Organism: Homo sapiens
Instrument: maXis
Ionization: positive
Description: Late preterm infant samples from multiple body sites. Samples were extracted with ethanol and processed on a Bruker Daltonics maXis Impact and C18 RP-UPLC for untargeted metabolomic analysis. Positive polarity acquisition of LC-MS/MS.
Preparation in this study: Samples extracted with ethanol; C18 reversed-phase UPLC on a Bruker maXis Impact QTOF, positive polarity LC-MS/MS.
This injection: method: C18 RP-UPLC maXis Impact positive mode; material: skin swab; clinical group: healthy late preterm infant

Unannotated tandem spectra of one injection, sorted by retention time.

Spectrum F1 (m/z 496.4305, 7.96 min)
* 89.0624 : 46%
* 99.1190 : 28%
* 133.0892 : 100%
* 177.1165 : 52%
* 439.2059 : 76%
* 440.2041 : 30%
* 493.3412 : 43%

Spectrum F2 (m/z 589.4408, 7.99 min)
* 411.3680 : 70%
* 412.3739 : 16%
* 429.3809 : 4%
* 558.0270 : 4%
* 589.4397 : 100%

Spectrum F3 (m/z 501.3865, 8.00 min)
* 415.1955 : 3%
* 433.1982 : 3%
* 498.3756 : 2%
* 499.3856 : 50%
* 501.3863 : 100%

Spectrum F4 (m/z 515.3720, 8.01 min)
* 76.0652 : 5%
* 149.0611 : 5%
* 347.2249 : 11%
* 397.2820 : 13%
* 398.2825 : 9%
* 399.2978 : 7%
* 415.2958 : 6%
* 513.3687 : 19%
* 515.3690 : 100%

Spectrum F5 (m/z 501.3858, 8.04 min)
* 415.1935 : 5%
* 433.2003 : 7%
* 498.3744 : 3%
* 499.3027 : 3%
* 499.3841 : 60%
* 501.3857 : 100%

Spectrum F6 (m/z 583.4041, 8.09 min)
* 117.0911 : 3%
* 267.1626 : 3%
* 337.1056 : 6%
* 558.0233 : 11%
* 580.3603 : 2%
* 580.4068 : 4%
* 581.3448 : 3%
* 581.4057 : 4%
* 583.4034 : 100%

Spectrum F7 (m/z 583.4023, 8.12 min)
* 267.1532 : 2%
* 337.1048 : 2%
* 558.0281 : 6%
* 580.3941 : 3%
* 581.4086 : 4%
* 583.4025 : 100%

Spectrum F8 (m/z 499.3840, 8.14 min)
* 329.0919 : 4%
* 385.1499 : 15%
* 386.1617 : 4%
* 433.2018 : 10%
* 441.2147 : 42%
* 442.2209 : 15%
* 497.2803 : 84%
* 497.3684 : 28%
* 499.3838 : 100%

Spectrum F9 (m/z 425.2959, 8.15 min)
* 105.0372 : 6%
* 121.1021 : 6%
* 152.9966 : 7%
* 180.9931 : 5%
* 425.2931 : 100%

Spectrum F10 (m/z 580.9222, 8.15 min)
* 235.0004 : 50%
* 267.1619 : 77%
* 337.1067 : 69%
* 558.0223 : 37%
* 579.3539 : 100%

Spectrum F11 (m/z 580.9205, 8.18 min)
* 180.9924 : 42%
* 199.0025 : 10%
* 219.0061 : 9%
* 235.0028 : 28%
* 237.0564 : 9%
* 244.9891 : 16%
* 262.9993 : 100%
* 264.0005 : 8%
* 319.0629 : 14%
* 393.1376 : 8%

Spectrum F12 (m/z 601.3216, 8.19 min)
* 179.0702 : 12%
* 259.0383 : 14%
* 315.1022 : 36%
* 316.1041 : 5%
* 471.1833 : 10%
* 499.2527 : 10%
* 501.2676 : 5%
* 527.2457 : 16%
* 545.2568 : 17%
* 601.3212 : 100%

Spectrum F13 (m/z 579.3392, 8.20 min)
* 180.9923 : 46%
* 199.0029 : 10%
* 216.9932 : 8%
* 219.0076 : 10%
* 235.0029 : 36%
* 237.0561 : 8%
* 244.9867 : 19%
* 262.9987 : 100%
* 264.0032 : 9%
* 319.0629 : 15%

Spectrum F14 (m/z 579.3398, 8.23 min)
* 162.9820 : 8%
* 180.9920 : 45%
* 216.9927 : 8%
* 219.0085 : 8%
* 235.0036 : 36%
* 237.0554 : 9%
* 244.9879 : 19%
* 262.9987 : 100%
* 264.0020 : 10%
* 319.0625 : 15%

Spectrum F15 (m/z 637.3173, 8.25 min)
* 147.1194 : 5%
* 337.0288 : 21%
* 393.0931 : 34%
* 469.1282 : 5%
* 525.1909 : 34%
* 526.1943 : 7%
* 581.2524 : 100%
* 582.2560 : 34%
* 583.2577 : 7%
* 637.3157 : 43%

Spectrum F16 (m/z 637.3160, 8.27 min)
* 147.1191 : 7%
* 337.0285 : 30%
* 393.0928 : 42%
* 394.0965 : 7%
* 525.1887 : 33%
* 526.1913 : 11%
* 581.2519 : 100%
* 582.2563 : 35%
* 583.2613 : 6%
* 637.3152 : 36%

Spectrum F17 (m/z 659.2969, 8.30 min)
* 363.1484 : 6%
* 643.4637 : 7%
* 657.3894 : 7%
* 657.4651 : 16%
* 659.2972 : 100%

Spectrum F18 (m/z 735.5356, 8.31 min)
* 365.1454 : 3%
* 421.2395 : 4%
* 735.5326 : 100%

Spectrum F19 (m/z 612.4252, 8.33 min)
* 117.0918 : 3%
* 209.0617 : 3%
* 317.1785 : 3%
* 337.1123 : 4%
* 561.2348 : 2%
* 608.8740 : 3%
* 609.3475 : 5%
* 609.3813 : 5%
* 610.3483 : 3%
* 612.4241 : 100%

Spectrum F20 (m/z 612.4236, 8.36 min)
* 117.0915 : 3%
* 265.1220 : 2%
* 269.1377 : 3%
* 315.0969 : 2%
* 608.8802 : 3%
* 609.3357 : 4%
* 609.3787 : 4%
* 609.4047 : 5%
* 609.8621 : 2%
* 612.4235 : 100%

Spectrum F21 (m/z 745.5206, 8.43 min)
* 133.0901 : 2%
* 337.1106 : 2%
* 365.1407 : 2%
* 732.5190 : 2%
* 743.4053 : 2%
* 743.5004 : 2%
* 745.5194 : 100%

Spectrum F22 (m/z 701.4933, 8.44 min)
* 365.1450 : 2%
* 698.4484 : 1%
* 699.4810 : 2%
* 701.4917 : 100%

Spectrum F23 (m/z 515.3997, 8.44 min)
* 347.2296 : 3%
* 513.3621 : 15%
* 515.3983 : 100%

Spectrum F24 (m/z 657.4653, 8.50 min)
* 337.1143 : 5%
* 503.3036 : 4%
* 653.9036 : 3%
* 657.4660 : 100%

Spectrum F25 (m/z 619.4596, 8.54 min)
* 331.9584 : 9%
* 393.9756 : 19%
* 413.9843 : 11%
* 415.9801 : 14%
* 455.9935 : 18%
* 476.0016 : 19%
* 477.9965 : 34%
* 540.0140 : 100%
* 541.0155 : 9%
* 558.0255 : 34%

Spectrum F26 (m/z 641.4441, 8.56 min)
* 175.1366 : 1%
* 325.2019 : 8%
* 326.2099 : 2%
* 337.1112 : 5%
* 389.2597 : 1%
* 447.2984 : 1%
* 641.4445 : 100%

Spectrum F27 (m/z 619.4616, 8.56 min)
* 331.9587 : 10%
* 393.9770 : 16%
* 413.9807 : 10%
* 415.9780 : 13%
* 455.9948 : 17%
* 476.0019 : 21%
* 477.9964 : 34%
* 540.0140 : 100%
* 541.0186 : 7%
* 558.0262 : 34%

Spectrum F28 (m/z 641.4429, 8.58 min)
* 117.0893 : 2%
* 133.0887 : 2%
* 175.1362 : 1%
* 313.1997 : 1%
* 325.2014 : 5%
* 326.2075 : 1%
* 337.1064 : 5%
* 447.3075 : 1%
* 639.3989 : 2%
* 641.4442 : 100%

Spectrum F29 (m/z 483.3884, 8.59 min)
* 481.3649 : 30%
* 483.3881 : 100%

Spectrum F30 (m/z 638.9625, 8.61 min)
* 117.0910 : 17%
* 175.1337 : 20%
* 325.2037 : 100%
* 331.2135 : 17%
* 337.1078 : 69%
* 338.1129 : 19%
* 447.3000 : 31%
* 635.4424 : 34%
* 636.4399 : 52%
* 637.4097 : 23%

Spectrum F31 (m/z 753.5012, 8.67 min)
* 323.0896 : 6%
* 337.1175 : 3%
* 367.1188 : 13%
* 368.1211 : 3%
* 401.2931 : 8%
* 445.3135 : 7%
* 446.3250 : 6%
* 751.5161 : 9%
* 753.5009 : 100%

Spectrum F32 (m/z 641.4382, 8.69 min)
* 325.2030 : 19%
* 326.2078 : 4%
* 337.1090 : 16%
* 503.3179 : 3%
* 637.8851 : 3%
* 639.3862 : 7%
* 639.9031 : 4%
* 641.4417 : 100%

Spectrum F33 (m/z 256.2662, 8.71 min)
* 70.0677 : 11%
* 84.0831 : 14%
* 98.1005 : 6%
* 115.9641 : 9%
* 116.9731 : 5%
* 133.9741 : 8%
* 210.8869 : 6%
* 228.8934 : 7%
* 238.2564 : 13%
* 256.2675 : 100%

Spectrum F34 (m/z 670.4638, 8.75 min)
* 117.0906 : 2%
* 186.1252 : 1%
* 325.2031 : 2%
* 337.1062 : 2%
* 365.1424 : 5%
* 667.4121 : 6%
* 667.5222 : 6%
* 668.4147 : 1%
* 668.5321 : 3%
* 670.4652 : 100%

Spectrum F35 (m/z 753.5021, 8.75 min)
* 323.0887 : 7%
* 337.1117 : 3%
* 357.2649 : 7%
* 367.1190 : 3%
* 401.2916 : 9%
* 445.3227 : 7%
* 481.2600 : 4%
* 670.9683 : 4%
* 751.5233 : 4%
* 753.5005 : 100%

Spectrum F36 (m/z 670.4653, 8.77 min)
* 117.0921 : 1%
* 337.1063 : 1%
* 365.1398 : 1%
* 389.2576 : 2%
* 447.2984 : 2%
* 505.3522 : 1%
* 667.4480 : 4%
* 667.5180 : 2%
* 668.5245 : 2%
* 670.4636 : 100%

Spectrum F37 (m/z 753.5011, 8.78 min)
* 323.0941 : 6%
* 337.1053 : 8%
* 357.2700 : 5%
* 367.1176 : 6%
* 401.2943 : 11%
* 445.3191 : 5%
* 463.2511 : 4%
* 670.9666 : 4%
* 751.5204 : 6%
* 753.5002 : 100%

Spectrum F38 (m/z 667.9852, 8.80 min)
* 117.0907 : 6%
* 279.0599 : 5%
* 325.2041 : 7%
* 357.2664 : 19%
* 358.2675 : 6%
* 389.2530 : 7%
* 401.2908 : 11%
* 445.3200 : 5%
* 665.4468 : 100%
* 666.4455 : 35%

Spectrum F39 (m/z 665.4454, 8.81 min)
* 279.0636 : 7%
* 313.2353 : 5%
* 323.0914 : 4%
* 325.2019 : 5%
* 357.2679 : 18%
* 365.1419 : 8%
* 401.2911 : 8%
* 663.4080 : 7%
* 663.4703 : 14%
* 665.4460 : 100%

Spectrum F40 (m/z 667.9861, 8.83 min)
* 117.0925 : 7%
* 279.0631 : 6%
* 323.0894 : 7%
* 357.2657 : 27%
* 401.2928 : 19%
* 437.2300 : 6%
* 447.3048 : 5%
* 505.3473 : 6%
* 665.4459 : 100%
* 666.4500 : 44%

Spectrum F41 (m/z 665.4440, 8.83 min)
* 117.0921 : 6%
* 279.0603 : 7%
* 337.1114 : 3%
* 357.2663 : 17%
* 365.1373 : 4%
* 401.2890 : 11%
* 437.2357 : 5%
* 445.3190 : 5%
* 663.4680 : 20%
* 665.4436 : 100%

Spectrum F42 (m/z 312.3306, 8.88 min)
* 88.0780 : 9%
* 105.0341 : 34%
* 135.0850 : 4%
* 149.0598 : 75%
* 217.1639 : 4%
* 312.3308 : 100%

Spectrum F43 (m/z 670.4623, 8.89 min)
* 117.0907 : 2%
* 175.1321 : 2%
* 325.2046 : 4%
* 337.1082 : 3%
* 365.1447 : 3%
* 407.2105 : 5%
* 667.4110 : 5%
* 667.4532 : 7%
* 668.4162 : 3%
* 670.4630 : 100%

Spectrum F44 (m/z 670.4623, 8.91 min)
* 169.0173 : 3%
* 325.2029 : 8%
* 365.1416 : 6%
* 407.2109 : 7%
* 667.4445 : 17%
* 668.4420 : 6%
* 670.4637 : 100%

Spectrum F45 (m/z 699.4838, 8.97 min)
* 117.0931 : 3%
* 175.1328 : 2%
* 186.1269 : 1%
* 311.2953 : 1%
* 337.1090 : 2%
* 384.3394 : 1%
* 389.2502 : 2%
* 505.3397 : 1%
* 563.3864 : 1%
* 699.4846 : 100%

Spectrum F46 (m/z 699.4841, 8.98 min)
* 117.0905 : 2%
* 175.1340 : 2%
* 233.1775 : 1%
* 389.2589 : 1%
* 401.3555 : 1%
* 447.3015 : 2%
* 505.3513 : 1%
* 563.3779 : 1%
* 679.4578 : 2%
* 699.4838 : 100%

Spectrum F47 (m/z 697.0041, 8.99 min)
* 117.0924 : 78%
* 157.1049 : 52%
* 175.1352 : 78%
* 389.2547 : 100%
* 447.2978 : 76%
* 505.3401 : 82%
* 563.3777 : 44%
* 621.4131 : 43%
* 694.4911 : 47%
* 695.4691 : 94%

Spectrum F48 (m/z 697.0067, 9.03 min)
* 115.0774 : 19%
* 117.0895 : 18%
* 186.1250 : 17%
* 331.2113 : 16%
* 384.3314 : 100%
* 389.2570 : 21%
* 401.3586 : 52%
* 447.3007 : 25%
* 563.3782 : 17%
* 665.6050 : 19%

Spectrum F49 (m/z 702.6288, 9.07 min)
* 365.1375 : 11%
* 384.3304 : 71%
* 385.3337 : 18%
* 401.3570 : 39%
* 665.6048 : 28%
* 666.6089 : 15%
* 698.9787 : 18%
* 699.4843 : 100%
* 699.9847 : 63%
* 700.4879 : 41%

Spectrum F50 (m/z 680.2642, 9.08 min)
* 337.1071 : 47%
* 338.1145 : 10%
* 364.3583 : 4%
* 365.1402 : 100%
* 366.1428 : 21%
* 381.3876 : 16%
* 645.6390 : 17%
* 646.6382 : 10%

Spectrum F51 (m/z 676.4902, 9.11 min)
* 337.1076 : 50%
* 338.1135 : 7%
* 365.1393 : 100%
* 366.1422 : 13%
* 381.3875 : 5%
* 645.6392 : 4%

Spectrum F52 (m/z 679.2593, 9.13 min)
* 337.1086 : 54%
* 338.1108 : 8%
* 365.1390 : 100%
* 366.1434 : 25%
* 381.3871 : 12%
* 645.6357 : 11%

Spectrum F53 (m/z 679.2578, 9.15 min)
* 337.1082 : 51%
* 338.1116 : 13%
* 365.1397 : 100%
* 366.1425 : 22%
* 381.3874 : 9%
* 645.6356 : 12%

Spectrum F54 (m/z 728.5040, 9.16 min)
* 117.0935 : 2%
* 175.1320 : 2%
* 389.2544 : 3%
* 447.2930 : 2%
* 563.3799 : 2%
* 725.5021 : 7%
* 725.8348 : 9%
* 726.1750 : 6%
* 726.5071 : 3%
* 728.5035 : 100%

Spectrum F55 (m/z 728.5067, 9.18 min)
* 117.0924 : 2%
* 175.1365 : 1%
* 389.2558 : 2%
* 505.3394 : 2%
* 563.3867 : 1%
* 725.5064 : 6%
* 725.8383 : 8%
* 726.1759 : 4%
* 726.5019 : 4%
* 728.5047 : 100%

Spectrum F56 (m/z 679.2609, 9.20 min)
* 337.1078 : 46%
* 338.1114 : 10%
* 365.1396 : 100%
* 366.1429 : 23%
* 381.3861 : 6%
* 645.6346 : 10%

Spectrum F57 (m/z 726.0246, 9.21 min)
* 115.0742 : 32%
* 117.0927 : 30%
* 233.1740 : 37%
* 313.2012 : 27%
* 337.1059 : 80%
* 447.2976 : 59%
* 505.3324 : 43%
* 621.4339 : 32%
* 723.4914 : 100%
* 724.4875 : 54%

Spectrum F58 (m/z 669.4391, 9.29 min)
* 337.1103 : 5%
* 365.1395 : 15%
* 646.4333 : 9%
* 646.9342 : 6%
* 666.4470 : 16%
* 667.4131 : 13%
* 669.4338 : 100%

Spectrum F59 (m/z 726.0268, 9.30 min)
* 115.0756 : 30%
* 117.0916 : 30%
* 175.1295 : 28%
* 337.1068 : 78%
* 447.2989 : 30%
* 723.4028 : 69%
* 723.4839 : 100%
* 723.6147 : 31%
* 724.4027 : 36%
* 724.4832 : 39%

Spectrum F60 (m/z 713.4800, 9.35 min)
* 108.0885 : 7%
* 115.0761 : 8%
* 117.0902 : 8%
* 175.1321 : 8%
* 233.1716 : 9%
* 337.1015 : 7%
* 447.2964 : 10%
* 710.4717 : 12%
* 711.4491 : 10%
* 713.4794 : 100%

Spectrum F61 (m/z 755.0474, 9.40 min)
* 117.0923 : 64%
* 175.1343 : 42%
* 233.1799 : 42%
* 389.2564 : 39%
* 447.3000 : 61%
* 505.3365 : 45%
* 621.4246 : 49%
* 679.4730 : 37%
* 737.5026 : 34%
* 753.4933 : 100%

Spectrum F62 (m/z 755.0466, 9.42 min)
* 117.0903 : 46%
* 175.1375 : 53%
* 186.1240 : 42%
* 233.1799 : 48%
* 447.2962 : 58%
* 505.3418 : 63%
* 563.3747 : 53%
* 621.4186 : 42%
* 622.4261 : 40%
* 753.4996 : 100%

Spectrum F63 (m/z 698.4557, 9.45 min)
* 87.0454 : 5%
* 175.1313 : 6%
* 384.3301 : 11%
* 385.3309 : 5%
* 401.3533 : 6%
* 417.2540 : 4%
* 665.6078 : 10%
* 675.4493 : 8%
* 698.4589 : 100%

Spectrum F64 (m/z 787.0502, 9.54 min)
* 117.0920 : 2%
* 157.1022 : 2%
* 175.1337 : 2%
* 337.1085 : 3%
* 389.2568 : 2%
* 447.3027 : 2%
* 563.3855 : 2%
* 679.4575 : 3%
* 785.5353 : 5%
* 787.0480 : 100%

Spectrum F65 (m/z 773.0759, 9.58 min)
* 117.0922 : 92%
* 175.1341 : 75%
* 233.1780 : 47%
* 389.2527 : 91%
* 447.2949 : 100%
* 505.3396 : 96%
* 563.3800 : 72%
* 621.4232 : 77%
* 679.4636 : 59%
* 737.5095 : 49%

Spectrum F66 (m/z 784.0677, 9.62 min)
* 117.0921 : 80%
* 157.1188 : 67%
* 186.1272 : 56%
* 215.1457 : 50%
* 389.2533 : 100%
* 447.2959 : 73%
* 505.3412 : 91%
* 563.3799 : 76%
* 621.4224 : 89%
* 737.5106 : 59%

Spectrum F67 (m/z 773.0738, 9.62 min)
* 115.0773 : 52%
* 117.0924 : 74%
* 175.1349 : 58%
* 389.2562 : 73%
* 447.2977 : 100%
* 505.3398 : 65%
* 563.3843 : 75%
* 621.4251 : 63%
* 679.4685 : 75%
* 737.5096 : 51%

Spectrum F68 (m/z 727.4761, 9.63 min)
* 108.0868 : 5%
* 175.1336 : 11%
* 389.2563 : 5%
* 591.3751 : 5%
* 621.4199 : 5%
* 724.4854 : 7%
* 725.4984 : 19%
* 725.8383 : 18%
* 727.4756 : 100%

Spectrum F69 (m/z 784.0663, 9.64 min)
* 117.0919 : 100%
* 157.1064 : 49%
* 157.1208 : 63%
* 186.1237 : 54%
* 337.1022 : 57%
* 389.2501 : 77%
* 447.2966 : 77%
* 505.3252 : 53%
* 563.3837 : 83%
* 679.4652 : 59%

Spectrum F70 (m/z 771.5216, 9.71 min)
* 115.0776 : 14%
* 313.2015 : 8%
* 387.2353 : 7%
* 389.2504 : 10%
* 447.3000 : 9%
* 505.3348 : 16%
* 563.3748 : 10%
* 621.4225 : 8%
* 679.4611 : 8%
* 771.5215 : 100%

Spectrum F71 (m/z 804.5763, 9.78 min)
* 117.0917 : 81%
* 175.1348 : 71%
* 233.1751 : 35%
* 389.2536 : 69%
* 447.2957 : 100%
* 505.3380 : 70%
* 563.3826 : 66%
* 621.4235 : 63%
* 679.4669 : 67%
* 737.5114 : 52%

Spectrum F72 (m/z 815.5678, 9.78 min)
* 117.0905 : 2%
* 175.1301 : 1%
* 233.1767 : 2%
* 313.1978 : 1%
* 337.1069 : 2%
* 447.2970 : 3%
* 505.3380 : 2%
* 563.3825 : 3%
* 621.4233 : 2%
* 815.5673 : 100%

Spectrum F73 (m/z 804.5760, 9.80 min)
* 115.0759 : 48%
* 117.0923 : 100%
* 175.1342 : 58%
* 389.2522 : 79%
* 447.2961 : 97%
* 505.3395 : 77%
* 563.3796 : 69%
* 621.4244 : 84%
* 679.4631 : 66%
* 737.5081 : 57%

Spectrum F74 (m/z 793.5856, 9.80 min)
* 87.0445 : 24%
* 108.0867 : 100%
* 115.0761 : 58%
* 117.0916 : 82%
* 137.1068 : 32%
* 157.1225 : 59%
* 166.1278 : 33%
* 175.1324 : 92%
* 233.1763 : 52%
* 367.2720 : 22%

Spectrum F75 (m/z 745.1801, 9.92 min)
* 117.0939 : 8%
* 175.1340 : 5%
* 745.1833 : 100%

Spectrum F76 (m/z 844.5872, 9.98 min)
* 157.1253 : 2%
* 175.1354 : 2%
* 389.2543 : 3%
* 447.2983 : 2%
* 505.3395 : 2%
* 563.3913 : 2%
* 621.4120 : 2%
* 679.4648 : 3%
* 737.5029 : 2%
* 844.5858 : 100%

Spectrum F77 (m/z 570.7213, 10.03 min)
* 99.0849 : 3%
* 174.0714 : 6%
* 203.0932 : 6%
* 209.0359 : 5%
* 232.1169 : 5%
* 233.1126 : 5%
* 490.0119 : 5%
* 505.3415 : 3%
* 539.2733 : 4%
* 570.7214 : 100%

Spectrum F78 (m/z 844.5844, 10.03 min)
* 117.0918 : 3%
* 175.1288 : 2%
* 233.1778 : 2%
* 337.1060 : 2%
* 389.2588 : 3%
* 447.3022 : 4%
* 505.3275 : 3%
* 679.4697 : 3%
* 795.5536 : 2%
* 844.5876 : 100%

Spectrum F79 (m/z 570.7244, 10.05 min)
* 174.0699 : 4%
* 203.0948 : 5%
* 247.0476 : 7%
* 261.1171 : 4%
* 307.1038 : 4%
* 337.1094 : 5%
* 447.2952 : 4%
* 570.7225 : 100%

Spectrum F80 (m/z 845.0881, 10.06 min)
* 99.0823 : 3%
* 117.0905 : 3%
* 175.1354 : 4%
* 186.1255 : 3%
* 337.1040 : 4%
* 505.3420 : 2%
* 563.3744 : 4%
* 795.5635 : 3%
* 843.5796 : 12%
* 845.0870 : 100%

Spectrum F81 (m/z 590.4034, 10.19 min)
* 174.0718 : 3%
* 203.0899 : 2%
* 249.0639 : 2%
* 423.1938 : 2%
* 447.2928 : 2%
* 563.3713 : 2%
* 590.4045 : 100%

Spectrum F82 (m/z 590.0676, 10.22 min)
* 174.0731 : 2%
* 183.0747 : 2%
* 203.0949 : 5%
* 232.1166 : 3%
* 261.1388 : 1%
* 365.1485 : 2%
* 447.2867 : 2%
* 559.0227 : 3%
* 588.0573 : 1%
* 590.0690 : 100%

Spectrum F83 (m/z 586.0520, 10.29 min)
* 409.2695 : 13%
* 409.7682 : 11%
* 438.2970 : 11%
* 438.7897 : 10%
* 447.2900 : 9%
* 467.3127 : 14%
* 476.0003 : 11%
* 558.0208 : 100%
* 559.0160 : 9%
* 586.0501 : 34%

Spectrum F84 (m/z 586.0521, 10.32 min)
* 117.0910 : 16%
* 380.2430 : 12%
* 413.9738 : 10%
* 438.2957 : 11%
* 455.9925 : 11%
* 475.9854 : 11%
* 505.3422 : 9%
* 558.0194 : 100%
* 559.0203 : 15%
* 586.0490 : 49%

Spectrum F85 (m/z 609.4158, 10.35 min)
* 175.1322 : 3%
* 307.0977 : 2%
* 331.2111 : 3%
* 438.2851 : 3%
* 447.3010 : 3%
* 563.3798 : 2%
* 609.4167 : 100%

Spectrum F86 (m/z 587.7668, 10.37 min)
* 87.0452 : 15%
* 115.0755 : 11%
* 117.0916 : 19%
* 157.1218 : 12%
* 175.1355 : 19%
* 455.9874 : 9%
* 475.9961 : 11%
* 558.0189 : 100%
* 559.0259 : 12%
* 586.0530 : 40%

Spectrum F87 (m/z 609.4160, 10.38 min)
* 155.0780 : 3%
* 175.0681 : 2%
* 203.0954 : 4%
* 204.0912 : 3%
* 232.1184 : 2%
* 365.1523 : 2%
* 389.2527 : 3%
* 447.2942 : 2%
* 505.3382 : 3%
* 609.4169 : 100%

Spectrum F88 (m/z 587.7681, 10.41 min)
* 87.0456 : 22%
* 99.0811 : 18%
* 108.0865 : 11%
* 117.0923 : 38%
* 157.1208 : 13%
* 175.1331 : 30%
* 455.9879 : 13%
* 475.9959 : 13%
* 558.0208 : 100%
* 586.0498 : 51%

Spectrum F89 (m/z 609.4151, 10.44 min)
* 155.0800 : 3%
* 174.0728 : 3%
* 232.1146 : 3%
* 389.2517 : 4%
* 409.2719 : 2%
* 438.2907 : 3%
* 447.2988 : 4%
* 505.3384 : 3%
* 563.3828 : 3%
* 609.4146 : 100%

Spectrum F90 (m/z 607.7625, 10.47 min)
* 117.0915 : 68%
* 155.0768 : 42%
* 174.0707 : 100%
* 175.0714 : 67%
* 203.0936 : 82%
* 232.1142 : 72%
* 261.1348 : 48%
* 447.2942 : 63%
* 505.3419 : 49%
* 563.3778 : 69%

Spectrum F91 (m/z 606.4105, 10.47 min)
* 155.0791 : 52%
* 174.0725 : 100%
* 203.0930 : 70%
* 232.1120 : 95%
* 389.2505 : 46%
* 438.7963 : 55%
* 447.2955 : 90%
* 448.3014 : 43%
* 505.3310 : 57%
* 563.3859 : 41%

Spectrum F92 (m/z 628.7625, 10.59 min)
* 232.1127 : 2%
* 286.8860 : 3%
* 389.2464 : 2%
* 409.2671 : 3%
* 438.2935 : 3%
* 447.2890 : 4%
* 496.3352 : 4%
* 505.3372 : 4%
* 563.3832 : 3%
* 628.7626 : 100%

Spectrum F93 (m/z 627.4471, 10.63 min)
* 203.0930 : 7%
* 380.2498 : 5%
* 389.2536 : 6%
* 438.2909 : 4%
* 496.3333 : 4%
* 505.3340 : 7%
* 542.0154 : 6%
* 621.4245 : 5%
* 624.0359 : 100%
* 625.0364 : 19%

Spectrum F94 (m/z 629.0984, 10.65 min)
* 155.0788 : 2%
* 389.2570 : 2%
* 409.2673 : 2%
* 438.2891 : 2%
* 447.2952 : 3%
* 467.3136 : 2%
* 505.3414 : 3%
* 563.3712 : 2%
* 621.4223 : 3%
* 629.0977 : 100%

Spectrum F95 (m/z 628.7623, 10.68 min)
* 175.1333 : 2%
* 203.0927 : 2%
* 389.2546 : 2%
* 409.2657 : 4%
* 438.2861 : 3%
* 447.2914 : 3%
* 467.3098 : 3%
* 505.3395 : 3%
* 621.4154 : 2%
* 628.7632 : 100%

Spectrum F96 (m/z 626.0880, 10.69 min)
* 541.0125 : 9%
* 622.0319 : 10%
* 623.0352 : 100%
* 624.0374 : 20%

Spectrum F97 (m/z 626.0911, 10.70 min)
* 478.9940 : 4%
* 541.0128 : 10%
* 622.0333 : 11%
* 623.0349 : 100%
* 624.0377 : 19%

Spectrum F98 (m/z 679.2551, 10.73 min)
* 337.1043 : 38%
* 338.1117 : 13%
* 365.1367 : 100%
* 366.1420 : 25%
* 677.4144 : 9%

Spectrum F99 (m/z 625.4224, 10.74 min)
* 540.0089 : 11%
* 622.0322 : 100%
* 623.0358 : 25%

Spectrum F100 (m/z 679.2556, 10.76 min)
* 288.8796 : 6%
* 337.1058 : 41%
* 338.1099 : 12%
* 365.1366 : 100%
* 366.1412 : 29%
* 367.1451 : 6%
* 677.4234 : 7%

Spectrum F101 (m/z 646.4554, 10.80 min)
* 203.0928 : 33%
* 337.1076 : 100%
* 351.2263 : 29%
* 389.2502 : 44%
* 409.2662 : 30%
* 409.7684 : 27%
* 438.2901 : 31%
* 447.2928 : 27%
* 525.3498 : 32%
* 563.3767 : 43%

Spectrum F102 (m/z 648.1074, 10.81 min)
* 337.1046 : 33%
* 338.1100 : 5%
* 380.2432 : 3%
* 389.2542 : 3%
* 447.2932 : 3%
* 467.3079 : 3%
* 505.3350 : 3%
* 563.3745 : 3%
* 621.4156 : 4%
* 648.1103 : 100%

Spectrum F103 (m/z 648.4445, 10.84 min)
* 337.1065 : 19%
* 338.1094 : 3%
* 389.2560 : 3%
* 438.2859 : 2%
* 447.2936 : 6%
* 467.3107 : 4%
* 496.3318 : 3%
* 563.3832 : 2%
* 621.4217 : 4%
* 648.4426 : 100%

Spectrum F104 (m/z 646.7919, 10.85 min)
* 117.0912 : 37%
* 337.1056 : 100%
* 380.2455 : 32%
* 389.2505 : 34%
* 409.2713 : 31%
* 447.2949 : 54%
* 496.3360 : 31%
* 505.3349 : 48%
* 563.3806 : 28%
* 621.4222 : 42%

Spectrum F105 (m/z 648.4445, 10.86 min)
* 117.0918 : 3%
* 337.1068 : 17%
* 389.2499 : 3%
* 409.2677 : 3%
* 438.2922 : 4%
* 447.2961 : 4%
* 467.3131 : 3%
* 563.3800 : 3%
* 621.4207 : 3%
* 648.4432 : 100%

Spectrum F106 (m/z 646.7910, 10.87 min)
* 232.1139 : 27%
* 337.1057 : 100%
* 380.2501 : 30%
* 389.2526 : 43%
* 438.2893 : 25%
* 447.2953 : 36%
* 496.3359 : 26%
* 505.3386 : 30%
* 563.3777 : 45%
* 621.4238 : 36%

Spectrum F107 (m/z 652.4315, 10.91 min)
* 337.1054 : 84%
* 338.1095 : 14%
* 481.2296 : 4%
* 563.3739 : 5%
* 621.4231 : 6%
* 648.4424 : 16%
* 648.7788 : 97%
* 649.1116 : 100%
* 649.4455 : 45%
* 649.7899 : 8%

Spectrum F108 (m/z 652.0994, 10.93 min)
* 337.1069 : 41%
* 338.1087 : 7%
* 648.1082 : 8%
* 648.4446 : 72%
* 648.7792 : 100%
* 649.1135 : 54%
* 649.4476 : 18%
* 649.7724 : 5%

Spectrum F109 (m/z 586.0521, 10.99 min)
* 413.9846 : 6%
* 455.9917 : 9%
* 475.9963 : 16%
* 558.0200 : 100%
* 559.0229 : 10%
* 586.0500 : 44%

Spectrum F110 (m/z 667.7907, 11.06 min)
* 389.2485 : 5%
* 409.2657 : 3%
* 438.2884 : 4%
* 447.2916 : 4%
* 467.3125 : 3%
* 496.3336 : 4%
* 496.8276 : 3%
* 505.3418 : 4%
* 621.4235 : 3%
* 667.7916 : 100%

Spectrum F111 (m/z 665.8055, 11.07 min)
* 389.2532 : 100%
* 409.2696 : 98%
* 438.2903 : 56%
* 447.2910 : 93%
* 467.3113 : 86%
* 496.3348 : 63%
* 505.3371 : 73%
* 563.3825 : 90%
* 621.4283 : 77%
* 663.4638 : 62%

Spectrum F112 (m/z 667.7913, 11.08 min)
* 380.2478 : 4%
* 389.2516 : 4%
* 409.2677 : 6%
* 447.2904 : 6%
* 467.3134 : 4%
* 496.3333 : 5%
* 505.3393 : 6%
* 563.3806 : 4%
* 621.4193 : 5%
* 667.7917 : 100%

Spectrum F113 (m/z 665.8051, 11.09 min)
* 380.2499 : 54%
* 409.2720 : 67%
* 438.2887 : 84%
* 447.2959 : 100%
* 467.3105 : 91%
* 467.8128 : 64%
* 496.3304 : 71%
* 505.3401 : 85%
* 563.3743 : 63%
* 621.4189 : 80%

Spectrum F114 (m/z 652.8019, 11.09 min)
* 108.0849 : 12%
* 117.0910 : 7%
* 157.1217 : 7%
* 166.1270 : 6%
* 175.1326 : 13%
* 337.1061 : 100%
* 338.1085 : 15%
* 505.3365 : 8%
* 649.1156 : 9%
* 649.4528 : 7%

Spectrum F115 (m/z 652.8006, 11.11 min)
* 87.0457 : 10%
* 108.0864 : 17%
* 117.0921 : 10%
* 137.1053 : 9%
* 166.1266 : 10%
* 175.1342 : 11%
* 233.1767 : 11%
* 337.1065 : 100%
* 338.1097 : 20%
* 563.3765 : 9%

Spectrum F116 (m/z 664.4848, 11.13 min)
* 380.2472 : 92%
* 389.2538 : 60%
* 409.2674 : 100%
* 438.2914 : 94%
* 438.7933 : 62%
* 447.2951 : 93%
* 467.3116 : 57%
* 505.3371 : 67%
* 563.3771 : 79%
* 621.4250 : 69%

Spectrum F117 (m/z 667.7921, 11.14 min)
* 380.2469 : 4%
* 389.2542 : 5%
* 409.2672 : 5%
* 438.2894 : 4%
* 447.2938 : 5%
* 467.3117 : 5%
* 505.3357 : 4%
* 563.3809 : 4%
* 621.4218 : 5%
* 667.7910 : 100%

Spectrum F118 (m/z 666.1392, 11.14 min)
* 380.2465 : 72%
* 389.2512 : 81%
* 409.2700 : 62%
* 438.2883 : 61%
* 447.2942 : 80%
* 467.3112 : 72%
* 496.8343 : 56%
* 505.3346 : 100%
* 563.3818 : 58%
* 621.4238 : 78%
